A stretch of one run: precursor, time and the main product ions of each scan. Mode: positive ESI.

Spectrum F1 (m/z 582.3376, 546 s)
582.3394[10000]; 563.3652[518]; 550.8482[487]; 493.3343[584]; 449.2974[554]; 233.1949[506]; 184.8933[897]

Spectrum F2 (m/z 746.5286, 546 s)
746.5281[10000]; 493.3211[59]; 254.2152[60]

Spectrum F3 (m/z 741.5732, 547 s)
726.5514[240]; 725.5464[1032]; 724.5438[2551]; 612.4193[480]; 544.3835[212]; 543.3796[855]; 542.3780[2452]; 430.2522[378]; 386.2987[203]; 342.2681[322]; 306.2822[236]; 299.2440[358]; 298.2435[1819]; 277.2201[439]; 255.2196[1724]; 254.2161[10000]; 233.1963[275]

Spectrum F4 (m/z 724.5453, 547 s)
724.5476[909]; 721.5302[317]; 543.3867[928]; 542.3777[3142]; 430.2485[437]; 342.2653[435]; 299.2432[831]; 298.2420[2343]; 277.2236[597]; 255.2228[1909]; 254.2164[10000]; 233.1914[652]; 226.2265[250]

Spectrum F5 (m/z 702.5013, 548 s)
702.5015[10000]; 449.2950[98]

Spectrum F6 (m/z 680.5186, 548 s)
680.5179[901]; 569.3919[424]; 568.3881[389]; 499.3529[1394]; 498.3492[3711]; 386.2984[245]; 386.2214[461]; 299.2457[632]; 298.2426[2395]; 277.2216[394]; 255.2193[2100]; 254.2161[10000]; 233.1932[387]; 226.2209[286]; 204.1288[271]; 183.1767[209]; 121.0644[271]

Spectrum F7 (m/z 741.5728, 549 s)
739.4861[9287]; 725.5459[1506]; 724.5427[2184]; 613.4193[390]; 612.4106[363]; 543.3795[640]; 542.3753[2734]; 430.3238[311]; 430.2555[414]; 342.2726[397]; 306.2881[804]; 299.2429[332]; 298.2450[1594]; 277.2224[352]; 255.2184[1766]; 254.2164[10000]; 184.8954[435]; 117.0952[390]

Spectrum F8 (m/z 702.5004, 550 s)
702.5010[10000]; 449.2956[56]

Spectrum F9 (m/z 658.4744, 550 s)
658.4740[10000]; 405.2662[72]

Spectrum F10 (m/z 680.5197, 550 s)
680.5224[916]; 678.5281[798]; 678.4128[429]; 677.9116[482]; 625.3964[493]; 499.3544[1361]; 498.3524[4399]; 387.2207[616]; 386.2968[423]; 386.2233[1024]; 299.2483[1201]; 298.2448[2128]; 255.2177[1426]; 254.2164[10000]; 233.1931[771]; 142.9396[482]

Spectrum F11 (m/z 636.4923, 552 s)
634.1596[469]; 633.4729[434]; 633.1478[403]; 525.3656[304]; 524.3691[623]; 455.3248[1190]; 454.3215[4626]; 354.0807[311]; 342.1940[980]; 299.2443[514]; 298.2420[2008]; 277.2203[567]; 264.2775[304]; 256.2228[332]; 255.2189[1288]; 254.2150[10000]; 184.8893[406]; 80.9524[308]

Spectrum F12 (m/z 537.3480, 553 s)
537.3481[10000]; 346.7975[168]; 299.3064[313]; 282.2824[553]; 242.8549[134]; 184.8933[553]; 128.9594[137]; 80.9501[124]

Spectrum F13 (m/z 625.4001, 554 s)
625.4009[1093]; 623.0401[2725]; 622.0377[10000]; 558.0248[375]; 541.0192[228]; 540.0140[1295]; 477.9955[482]; 476.0002[276]; 455.9928[292]; 393.9761[301]

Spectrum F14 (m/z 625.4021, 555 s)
625.4005[1039]; 623.0397[2563]; 622.0365[10000]; 558.0252[474]; 541.0138[280]; 540.0139[1187]; 477.9963[412]; 476.0005[290]; 455.9945[239]; 393.9766[214]

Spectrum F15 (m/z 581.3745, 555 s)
581.3755[10000]; 579.3480[156]; 558.0352[162]; 242.8481[239]

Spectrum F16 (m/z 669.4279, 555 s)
669.4280[10000]; 361.2362[188]; 80.9545[233]

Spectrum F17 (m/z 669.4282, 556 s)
669.4285[10000]; 667.4634[146]; 360.0298[178]; 359.0326[228]; 357.2844[426]; 355.2660[271]; 355.0728[160]; 239.0999[201]; 225.0468[147]; 184.8925[205]

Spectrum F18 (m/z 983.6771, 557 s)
983.6790[10000]; 979.7477[275]; 227.2053[679]

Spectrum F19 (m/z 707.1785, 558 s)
707.1779[10000]; 705.5042[447]; 704.5013[230]; 373.1063[265]; 371.1054[338]; 361.0268[253]; 357.0697[692]; 356.0762[705]; 355.0765[1165]; 301.0654[503]; 298.0883[556]; 285.0135[285]; 283.0536[318]; 282.0576[220]; 281.0538[268]; 225.0628[349]; 223.0690[278]; 184.0791[321]

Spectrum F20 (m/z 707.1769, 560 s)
707.1766[10000]; 705.5139[408]; 431.0950[372]; 372.1032[349]; 371.1043[477]; 361.0270[463]; 359.0346[504]; 358.0748[367]; 357.0742[775]; 356.0736[395]; 355.0757[353]; 285.0126[390]; 277.2169[610]; 223.0651[372]; 184.0744[514]; 140.0709[395]

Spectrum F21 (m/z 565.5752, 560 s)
565.5737[743]; 342.7750[354]; 328.3412[568]; 327.3416[2094]; 311.3153[1848]; 310.3158[10000]; 309.3283[1414]; 300.3185[351]; 299.3094[3049]; 284.2938[600]; 283.2879[1592]; 282.2841[8726]; 281.2984[1655]; 184.8912[565]

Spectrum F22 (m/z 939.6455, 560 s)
939.6486[10000]; 935.7032[183]; 228.2088[205]; 227.2035[536]

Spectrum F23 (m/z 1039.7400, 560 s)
1039.7439[10000]; 309.2831[439]

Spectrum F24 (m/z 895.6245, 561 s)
895.6224[10000]; 893.6367[55]; 892.6793[55]; 891.6743[96]; 228.2127[186]; 227.2038[298]

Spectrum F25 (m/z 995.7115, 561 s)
995.7109[10000]; 992.7710[130]; 991.7580[121]; 310.2873[340]; 309.2857[418]; 277.2223[84]; 89.0624[93]

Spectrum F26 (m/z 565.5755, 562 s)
565.5765[704]; 328.3421[294]; 327.3419[2347]; 327.3076[207]; 312.3248[458]; 311.3202[2292]; 310.3154[9263]; 309.3318[1757]; 300.3124[508]; 299.3106[2145]; 284.2921[299]; 283.2859[1348]; 282.2840[10000]; 281.2987[2085]; 184.8909[270]; 80.9524[212]

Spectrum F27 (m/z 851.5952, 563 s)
851.5954[10000]; 849.6314[59]; 848.6508[103]; 847.6494[67]; 228.2076[101]; 227.2048[384]

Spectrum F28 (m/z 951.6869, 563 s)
951.6854[10000]; 947.7313[172]; 310.2868[258]; 309.2833[419]

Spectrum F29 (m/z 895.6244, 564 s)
895.6238[10000]; 309.2832[302]; 277.2206[294]; 228.2081[345]; 227.2035[683]

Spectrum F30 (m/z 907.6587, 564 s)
907.6580[10000]; 904.7116[57]; 903.7045[108]; 311.2885[60]; 310.2877[333]; 309.2823[317]; 277.2217[88]

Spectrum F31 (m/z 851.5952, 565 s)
851.5955[10000]; 849.6005[60]; 848.6497[105]; 848.5299[80]; 847.6335[103]; 790.5164[82]; 587.5533[84]; 400.7371[54]; 233.1956[58]; 228.2063[111]; 227.2074[250]

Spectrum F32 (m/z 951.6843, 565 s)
951.6869[10000]; 949.6761[1215]; 587.5510[133]; 310.2888[133]; 309.2855[609]

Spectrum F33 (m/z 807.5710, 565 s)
807.5686[10000]; 804.6113[59]; 228.2057[107]; 227.2064[298]

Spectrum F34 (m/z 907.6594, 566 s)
907.6572[10000]; 905.6362[193]; 790.5106[89]; 328.3045[61]; 311.2877[91]; 310.2851[347]; 309.2823[549]; 278.2237[86]

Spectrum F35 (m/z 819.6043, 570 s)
819.6052[10000]; 310.2878[151]; 309.2847[97]

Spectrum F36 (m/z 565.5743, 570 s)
565.5720[994]; 328.3433[840]; 327.3416[1885]; 312.3208[281]; 311.3169[2039]; 310.3155[10000]; 309.3329[2007]; 300.3104[545]; 299.3102[2491]; 284.2892[289]; 283.2873[2350]; 282.2835[9248]; 281.3016[1890]; 184.8915[314]

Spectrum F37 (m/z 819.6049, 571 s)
819.6045[10000]; 817.5898[414]; 817.5135[61]; 816.5317[82]; 310.2844[127]; 309.2826[96]; 216.9252[76]; 184.0765[95]

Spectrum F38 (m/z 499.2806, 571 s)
499.2793[10000]; 381.3039[414]; 256.2677[430]; 242.8502[430]; 184.8900[610]

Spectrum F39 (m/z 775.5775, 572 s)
775.5786[10000]; 310.2885[84]; 309.2808[63]

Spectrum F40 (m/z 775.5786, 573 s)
775.5784[10000]; 719.5292[60]; 310.2863[86]; 309.2850[118]

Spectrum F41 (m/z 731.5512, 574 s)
731.5511[10000]; 731.3640[66]; 730.5336[139]

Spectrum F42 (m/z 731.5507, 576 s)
731.5510[10000]; 729.5325[119]

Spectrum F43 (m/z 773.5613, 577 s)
773.5615[10000]; 488.2765[183]; 466.3078[174]; 309.2855[663]; 184.8907[191]

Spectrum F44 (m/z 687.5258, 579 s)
687.5244[10000]; 685.5079[448]; 685.4127[226]; 625.4163[139]; 317.2156[139]; 242.8505[148]

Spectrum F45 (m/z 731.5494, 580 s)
731.5517[9487]; 729.9816[497]; 729.5352[10000]; 242.8508[338]

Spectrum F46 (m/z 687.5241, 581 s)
687.5228[10000]; 685.9275[358]; 685.5084[8662]; 284.8160[306]; 226.9554[322]; 82.9483[306]

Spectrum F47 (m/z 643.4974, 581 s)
643.4982[10000]; 641.3747[804]; 640.4178[389]; 587.5568[851]; 184.8926[461]

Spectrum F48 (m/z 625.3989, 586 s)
625.3991[1844]; 623.0390[2888]; 622.0358[10000]; 558.0225[350]; 541.0178[248]; 540.0129[1243]; 477.9962[446]; 475.9990[300]; 455.9940[242]; 393.9756[265]

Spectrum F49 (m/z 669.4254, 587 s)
669.4246[10000]; 284.8215[100]

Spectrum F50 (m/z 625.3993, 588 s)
625.3989[1934]; 623.0387[2595]; 622.0359[10000]; 558.0244[410]; 541.0152[238]; 540.0125[1300]; 477.9937[464]; 475.9979[305]; 455.9920[298]; 415.9782[213]; 413.9838[242]; 393.9750[277]

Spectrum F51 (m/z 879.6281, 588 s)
879.6272[10000]; 875.6861[64]; 713.5421[64]; 598.0348[60]; 278.2251[61]; 277.2163[62]; 256.2382[179]; 255.2388[255]

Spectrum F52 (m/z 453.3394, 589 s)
453.3385[655]; 451.3006[1089]; 450.2971[3291]; 270.3216[303]; 265.2546[364]; 247.2470[361]; 242.8530[540]; 205.0535[331]; 188.0437[864]; 187.0395[10000]; 184.8901[379]; 173.1559[500]; 166.1271[322]

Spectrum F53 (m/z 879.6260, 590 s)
879.6264[10000]; 876.5776[118]; 713.4529[172]; 499.3843[143]; 256.2423[352]; 255.2374[321]

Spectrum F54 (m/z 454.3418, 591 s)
452.3068[373]; 451.2997[1316]; 242.8530[461]; 205.0508[490]; 188.0421[1417]; 187.0398[10000]; 184.8933[712]; 80.9501[308]

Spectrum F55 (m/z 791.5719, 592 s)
791.5729[10000]; 789.6245[62]; 788.6082[99]; 625.4027[66]; 510.2635[50]; 489.2866[56]; 488.2791[93]; 487.2754[61]; 486.2697[156]; 362.2422[57]; 361.2431[97]; 256.2388[99]; 255.2358[219]; 188.0447[61]; 187.0418[107]; 148.0078[176]

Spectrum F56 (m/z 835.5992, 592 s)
835.6009[10000]; 833.6575[124]; 833.5588[121]; 669.4318[172]; 256.2387[153]; 255.2358[229]; 216.9246[197]

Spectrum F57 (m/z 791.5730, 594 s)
791.5724[10000]; 788.6219[95]; 488.2855[155]; 486.2701[131]; 256.2393[116]; 255.2353[171]; 148.0051[127]

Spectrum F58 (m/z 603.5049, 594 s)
603.5031[10000]; 601.5354[2842]; 323.2547[726]; 322.2476[1239]; 321.2443[3269]; 184.8936[544]; 158.9648[383]

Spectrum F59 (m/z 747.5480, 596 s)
747.5463[10000]; 256.2384[77]; 255.2385[58]

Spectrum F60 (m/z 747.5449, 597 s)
747.5466[10000]; 745.6063[72]; 743.5897[62]; 490.3401[112]; 256.2388[142]; 255.2316[194]; 216.9265[62]; 158.9689[80]; 80.9508[95]

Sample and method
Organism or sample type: Homo sapiens
Mass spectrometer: maXis
Preparation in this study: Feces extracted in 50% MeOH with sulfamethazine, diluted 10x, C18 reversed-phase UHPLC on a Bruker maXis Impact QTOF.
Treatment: with buffer
Clinical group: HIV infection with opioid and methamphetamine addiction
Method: C18 RP-UHPLC, Bruker maXis Impact
Extract: 50% methanol
Material: feces
Project: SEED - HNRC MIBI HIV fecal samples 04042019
